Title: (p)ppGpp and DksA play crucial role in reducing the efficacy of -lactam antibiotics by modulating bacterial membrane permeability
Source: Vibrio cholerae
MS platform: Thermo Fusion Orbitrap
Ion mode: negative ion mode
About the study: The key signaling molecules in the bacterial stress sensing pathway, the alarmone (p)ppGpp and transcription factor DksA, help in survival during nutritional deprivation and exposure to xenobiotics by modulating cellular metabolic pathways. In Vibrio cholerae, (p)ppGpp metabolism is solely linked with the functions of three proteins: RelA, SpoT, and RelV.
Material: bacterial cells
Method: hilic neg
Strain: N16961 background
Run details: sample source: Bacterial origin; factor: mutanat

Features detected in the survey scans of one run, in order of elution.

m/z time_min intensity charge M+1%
162.9398 10.63 5.4e3 - -
484.8419 10.65 6.7e3 - -
518.6986 10.68 4.8e3 - -
82.0296 10.68 4.6e3 - -
143.0712 10.71 3.7e4 - -
113.0606 10.71 5.8e3 - -
151.0511 10.71 4.8e3 - -
334.8384 10.74 1.0e4 - -
514.8185 10.74 6.7e3 - -
322.7442 10.74 5.2e3 - -
125.8997 10.74 4.9e3 - -
638.7225 10.74 4.6e3 - -
272.8381 10.77 6.8e3 - -
240.7983 10.77 4.9e3 - -
157.0514 10.77 4.8e3 - -
502.7898 10.77 4.6e3 - -
180.8399 10.80 7.7e3 - -
566.7695 10.83 5.9e3 - -
450.8963 10.83 4.9e3 - -
96.9599 10.86 5.4e3 - -
418.7241 10.86 4.8e3 - -
163.0763 10.95 5.3e3 - -
248.8115 10.98 9.1e3 - -
121.0390 10.98 7.1e3 - -
158.9700 11.01 3.6e4 - -
408.7711 11.01 7.0e3 - -
328.8229 11.01 7.0e3 - -
180.8399 11.01 6.7e3 - -
248.8687 11.01 5.1e3 - -
136.0515 11.01 4.8e3 - -
172.1059 11.01 4.8e3 - -
452.8182 11.04 4.9e3 - -
296.9013 11.07 1.3e4 - -
370.8151 11.07 1.2e4 - -
213.1860 11.07 5.2e3 - -
141.0555 11.07 4.9e3 - -
402.7556 11.10 5.9e3 - -
336.8365 11.10 5.0e3 - -
134.8945 11.13 2.5e4 - -
227.9829 11.13 5.6e3 - -
139.0511 11.13 4.8e3 - -
346.9283 11.13 4.7e3 - -
157.1233 11.16 2.8e4 - -
326.1109 11.19 5.3e3 - -
177.0920 11.21 5.5e3 - -
112.0514 11.21 4.6e3 - -
272.9697 11.24 5.0e3 - -
140.0351 11.24 4.7e3 - -
612.7957 11.27 5.4e3 - -
110.8988 11.30 4.0e4 - -
125.8997 11.30 6.6e3 - -
410.7686 11.30 5.3e3 - -
306.8353 11.30 5.1e3 - -
336.7783 11.33 4.8e3 - -
368.8358 11.36 3.0e4 - -
130.9571 11.36 5.8e3 - -
400.7578 11.36 5.6e3 - -
384.7838 11.36 5.2e3 - -
98.9667 11.39 5.2e4 - -
448.8468 11.39 9.2e3 - -
522.7795 11.39 6.0e3 - -
114.0559 11.39 5.8e3 - -
183.1026 11.39 5.6e3 - -
370.8906 11.42 8.0e3 - -
375.2485 11.42 7.0e3 - -
473.2185 11.42 5.3e3 - -
132.0566 11.42 4.8e3 - -
394.8595 11.45 1.5e4 - -
546.8243 11.45 4.9e3 - -
396.8577 11.48 5.7e3 - -
304.8562 11.48 5.1e3 - -
526.8343 11.48 4.6e3 - -
134.0470 11.51 3.7e4 - -
146.0457 11.51 4.9e3 - -
228.0082 11.57 5.4e3 - -
238.9108 11.57 5.0e3 - -
352.9193 11.57 4.6e3 - -
446.7636 11.57 4.6e3 - -
127.0011 11.60 4.0e4 - -
470.7900 11.60 6.0e3 - -
320.7470 11.63 5.8e3 - -
173.0818 11.63 5.4e3 - -
112.0232 11.63 5.1e3 - -
490.8574 11.66 1.4e4 - -
476.8815 11.66 5.2e3 - -
112.0402 11.72 6.8e3 - -
492.8555 11.72 5.9e3 - -
410.9100 11.72 5.2e3 - -
426.8006 11.72 5.2e3 - -
392.8803 11.75 2.9e4 - -
646.7936 11.75 7.9e3 - -
338.7754 11.75 5.2e3 - -
147.0298 11.75 5.1e3 - -
330.8982 11.75 4.9e3 - -
130.9571 11.75 4.7e3 - -
482.7611 11.75 4.7e3 - -
185.1183 11.78 1.5e4 - -
344.8487 11.78 9.3e3 - -
108.0202 11.81 5.2e3 - -
590.8143 11.81 4.9e3 - -
267.1967 11.84 5.0e3 - -
336.9712 11.84 5.0e3 - -
352.2132 11.84 4.9e3 - -
133.9496 11.84 4.8e3 - -
382.8864 11.84 4.6e3 - -
354.8201 11.87 5.4e3 - -
98.9667 11.89 5.2e4 - -
101.0242 11.95 4.4e4 - -
163.0763 11.95 5.0e3 - -
125.9000 12.01 6.1e3 - -
640.7207 12.01 5.8e3 - -
348.7863 12.01 5.4e3 - -
352.9971 12.01 4.9e3 - -
686.8118 12.01 4.7e3 - -
98.9667 12.07 5.0e4 - -
171.1026 12.07 3.7e4 - -
492.8368 12.07 7.7e3 - -
326.1109 12.07 5.7e3 - -
153.0304 12.10 5.8e3 - -
173.0818 12.10 4.6e3 - -
482.8442 12.13 9.5e3 - -
177.0920 12.13 4.8e3 - -
370.8334 12.16 1.9e4 - -
98.9667 12.19 5.0e4 - -
612.7957 12.19 5.0e3 - -
670.8378 12.22 6.7e3 - -
152.0464 12.28 5.1e3 - -
82.0296 12.28 4.9e3 - -
167.0712 12.28 4.7e3 - -
416.8479 12.28 4.6e3 - -
103.0399 12.31 8.2e3 - -
215.0099 12.31 8.0e3 - -
151.0610 12.34 9.1e3 - -
640.7200 12.37 5.5e3 - -
187.0098 12.40 6.0e3 - -
376.9637 12.40 6.0e3 - -
648.7910 12.40 5.7e3 - -
372.8312 12.40 5.5e3 - -
438.8680 12.40 4.8e3 - -
98.9667 12.43 5.2e4 - -
180.8400 12.43 7.9e3 - -
442.8259 12.43 6.3e3 - -
123.0086 12.43 6.0e3 - -
108.9018 12.49 5.2e4 - -
127.0011 12.49 3.7e4 - -
530.7926 12.49 5.1e3 - -
384.7838 12.52 4.8e3 - -
151.0511 12.52 4.8e3 - -
550.7954 12.55 5.3e3 - -
155.0461 12.55 4.8e3 - -
382.8865 12.55 4.6e3 - -
246.8716 12.57 6.7e3 - -
352.9193 12.57 5.8e3 - -
107.0249 12.60 6.6e3 - -
74.0245 12.63 1.0e4 - -
215.0328 12.63 4.7e3 - -
290.9359 12.66 4.9e3 - -
148.0515 12.66 4.6e3 - -
162.9398 12.69 4.8e3 - -
624.7463 12.75 5.6e3 - -
122.0246 12.78 4.9e4 - -
143.9784 12.78 5.7e3 - -
135.0309 12.78 4.6e3 - -
466.8129 12.80 1.7e4 - -
460.7973 12.80 7.1e3 - -
254.8907 12.80 6.9e3 - -
113.0606 12.83 5.4e3 - -
129.0556 12.86 3.6e4 - -
392.9378 12.86 1.3e4 - -
227.9829 12.86 5.3e3 - -
122.0246 12.89 5.1e4 - -
134.0358 12.92 4.9e3 - -
544.7226 12.92 4.7e3 - -
177.0920 12.92 4.6e3 - -
590.8330 12.92 4.6e3 - -
336.9711 12.92 4.6e3 - -
272.9697 12.95 5.0e3 - -
686.8117 12.95 4.8e3 - -
194.9556 12.98 6.6e3 - -
96.9599 12.98 5.1e3 - -
158.9700 13.01 3.3e4 - -
225.1861 13.01 5.7e3 - -
622.7498 13.01 5.5e3 - -
136.9225 13.04 5.2e3 - -
352.2132 13.04 4.8e3 - -
174.9924 13.07 3.5e4 - -
120.0565 13.07 4.8e3 - -
346.9283 13.07 4.7e3 - -
386.8648 13.10 1.1e4 - -
150.9479 13.10 4.8e3 - -
336.8880 13.13 5.9e3 - -
612.7956 13.13 4.5e3 - -
568.7669 13.19 4.6e3 - -
115.0399 13.22 4.0e4 - -
438.8678 13.22 5.3e3 - -
125.8994 13.22 5.2e3 - -
640.7201 13.25 5.4e3 - -
264.9137 13.34 5.2e3 - -
180.8399 13.37 7.5e3 - -
120.9276 13.37 5.3e3 - -
98.9667 13.40 5.1e4 - -
227.9829 13.40 5.2e3 - -
490.7741 13.46 4.7e3 - -
129.0555 13.49 3.7e4 - -
98.9667 13.52 4.7e4 - -
376.9637 13.52 4.6e3 - -
127.0011 13.55 3.6e4 - -
134.9444 13.55 7.3e3 - -
604.7254 13.55 5.3e3 - -
238.8011 13.55 4.8e3 - -
486.8900 13.55 4.6e3 - -
163.0399 13.58 6.5e3 - -
530.7926 13.58 5.0e3 - -
98.9667 13.61 5.1e4 - -
101.0242 13.61 4.3e4 - -
174.9924 13.61 3.9e4 - -
141.0919 13.63 5.5e3 - -
83.0249 13.66 3.5e4 - -
338.9890 13.66 4.9e3 - -
354.8594 13.69 1.2e4 - -
590.8142 13.69 5.1e3 - -
566.7696 13.72 5.7e3 - -
163.0763 13.72 4.9e3 - -
514.8185 13.72 4.7e3 - -
136.9225 13.75 5.4e3 - -
494.9580 13.78 5.2e3 - -
299.0025 13.78 5.0e3 - -
664.7648 13.81 4.9e3 - -
180.8397 13.84 4.5e3 - -
285.1822 13.87 5.3e3 - -
129.0555 13.93 3.3e4 1 13
218.0065 13.96 1.1e4 - -
550.7955 13.96 4.7e3 - -
98.9667 13.99 5.1e4 - -
588.7512 13.99 5.4e3 - -
129.0556 14.02 3.7e4 - -
115.0399 14.02 3.6e4 - -
372.8312 14.02 4.8e3 - -
522.7795 14.05 5.8e3 - -
139.0512 14.11 5.7e3 - -
622.7499 14.11 4.8e3 - -
232.8374 14.11 4.7e3 - -
572.8605 14.13 1.0e4 - -
127.0011 14.16 3.4e4 - -
125.9000 14.16 5.2e3 - -
624.7469 14.16 4.8e3 - -
150.9479 14.16 4.6e3 - -
664.7649 14.19 5.8e3 - -
295.2029 14.19 4.7e3 - -
558.8924 14.19 4.6e3 - -
638.7232 14.22 5.1e3 - -
556.8865 14.22 5.1e3 - -
99.0198 14.25 4.9e3 - -
248.8687 14.25 4.8e3 - -
250.9817 14.28 4.7e3 - -
116.9723 14.34 4.7e4 - -
191.0197 14.34 4.7e3 - -
322.7442 14.37 5.2e3 - -
180.8399 14.40 6.8e3 - -
136.0514 14.40 5.2e3 - -
88.0402 14.43 1.5e4 - -
296.9189 14.43 5.7e3 - -
306.8534 14.43 5.1e3 - -
134.0471 14.46 3.9e4 - -
80.9166 14.49 6.9e3 - -
220.7928 14.49 5.1e3 - -
375.2486 14.49 5.1e3 - -
114.0559 14.49 4.8e3 - -
155.0712 14.52 5.5e3 - -
225.1861 14.52 4.6e3 - -
220.9710 14.58 2.7e4 - -
128.0352 14.61 1.6e4 - -
362.8201 14.61 1.1e4 - -
101.0242 14.63 4.5e4 - -
129.0555 14.63 3.7e4 - -
115.0399 14.63 3.5e4 - -
127.0011 14.63 3.5e4 - -
162.9398 14.63 6.0e3 - -
141.0555 14.63 5.3e3 - -
144.0664 14.66 5.5e3 - -
221.0667 14.66 5.2e3 - -
183.1026 14.66 5.2e3 - -
534.8481 14.69 5.2e3 - -
435.2698 14.69 5.1e3 - -
267.1968 14.69 4.8e3 - -
199.0976 14.69 4.6e3 - -
132.9818 14.72 1.2e4 - -
362.8907 14.72 5.0e3 - -
130.9571 14.72 4.9e3 - -
143.0712 14.75 3.6e4 - -
108.0202 14.75 5.6e3 - -
134.9444 14.81 6.8e3 - -
169.0869 14.81 6.1e3 - -
299.0025 14.81 5.7e3 - -
143.9784 14.81 4.6e3 - -
101.0242 14.84 5.0e4 - -
410.8263 14.84 5.2e3 - -
272.9697 14.84 4.6e3 - -
129.0556 14.87 3.7e4 - -
352.2133 14.87 4.9e3 - -
434.8646 14.87 4.8e3 - -
102.9566 14.87 4.7e3 - -
108.9018 14.90 5.1e4 - -
360.8227 14.90 1.1e4 - -
354.8201 14.90 4.8e3 - -
622.7504 14.93 5.3e3 - -
140.0351 14.93 4.8e3 - -
220.9960 14.96 5.1e3 - -
98.9667 14.99 4.7e4 - -
384.8672 14.99 1.8e4 - -
352.8677 14.99 5.0e3 - -
458.9096 14.99 4.6e3 - -
123.0198 15.02 4.6e3 - -
148.0614 15.05 8.9e3 - -
330.8981 15.05 5.0e3 - -
132.0202 15.05 4.9e3 - -
223.0824 15.08 7.1e3 - -
473.2186 15.08 6.1e3 - -
180.8400 15.11 8.4e3 - -
110.0245 15.11 7.8e3 - -
662.7673 15.11 6.1e3 - -
78.9588 15.11 4.6e3 - -
338.7755 15.11 4.6e3 - -
280.9274 15.14 5.3e3 - -
129.0556 15.17 3.9e4 - -
136.9414 15.17 6.1e3 - -
312.8487 15.17 4.6e3 - -
290.9358 15.19 6.0e3 - -
420.7214 15.19 5.7e3 - -
336.9712 15.22 5.8e3 - -
532.8420 15.25 4.9e3 - -
75.0086 15.27 3.7e4 - -
151.0511 15.27 4.7e3 - -
101.0242 15.30 4.4e4 - -
143.0712 15.36 3.6e4 - -
119.0249 15.36 6.8e3 - -
125.8997 15.36 4.5e3 - -
98.9667 15.39 5.0e4 - -
134.0471 15.42 3.8e4 - -
173.1182 15.42 5.8e3 - -
622.7498 15.42 5.4e3 - -
624.7468 15.42 5.0e3 - -
179.0560 15.42 4.8e3 - -
191.0197 15.45 5.9e3 - -
324.9821 15.45 4.8e3 - -
272.9697 15.45 4.7e3 - -
213.1860 15.48 5.2e3 - -
129.0555 15.51 3.6e4 - -
291.0275 15.51 8.5e3 - -
96.9599 15.51 5.5e3 - -
378.8647 15.57 5.8e3 - -
116.9723 15.60 5.2e4 - -
101.0242 15.60 4.6e4 - -
211.1340 15.60 4.7e3 - -
201.0255 15.62 5.0e4 - -
272.9135 15.62 5.6e3 - -
486.8901 15.62 5.4e3 - -
352.9193 15.62 4.7e3 - -
264.8429 15.65 8.7e3 - -
108.9018 15.68 5.1e4 - -
159.1025 15.68 8.8e3 - -
590.8141 15.71 5.4e3 - -
112.0232 15.74 5.6e3 - -
686.8116 15.74 4.9e3 - -
101.0242 15.77 5.0e4 - -
176.9810 15.77 4.7e3 - -
98.9667 15.80 5.2e4 - -
522.7795 15.83 5.2e3 - -
490.7741 15.86 5.5e3 - -
98.9667 15.94 4.7e4 - -
101.0242 15.94 4.5e4 - -
134.0471 15.94 3.8e4 - -
127.0011 15.94 3.3e4 - -
202.0263 15.94 7.7e3 - -
158.9949 15.97 1.4e4 - -
299.0066 15.97 4.8e3 - -
105.0192 16.00 2.7e4 - -
412.9574 16.00 9.2e3 - -
686.8119 16.03 5.1e3 - -
510.9345 16.03 4.8e3 - -
130.0508 16.06 6.2e3 - -
354.8202 16.06 4.8e3 - -
110.8991 16.09 3.2e4 - -
98.9667 16.12 5.1e4 - -
410.9100 16.12 5.0e3 - -
141.0304 16.12 4.6e3 - -
98.0246 16.15 2.7e4 - -
172.9578 16.18 2.7e4 - -
143.9784 16.18 6.0e3 - -
101.0242 16.20 4.6e4 - -
112.9991 16.20 5.9e3 - -
173.0818 16.20 5.2e3 - -
285.1822 16.20 4.7e3 - -
199.0976 16.20 4.5e3 - -
134.0471 16.23 3.5e4 - -
330.8981 16.23 7.0e3 - -
127.0399 16.23 6.7e3 - -
590.8330 16.23 4.9e3 - -
286.8901 16.26 2.2e4 - -
137.0242 16.26 9.1e3 - -
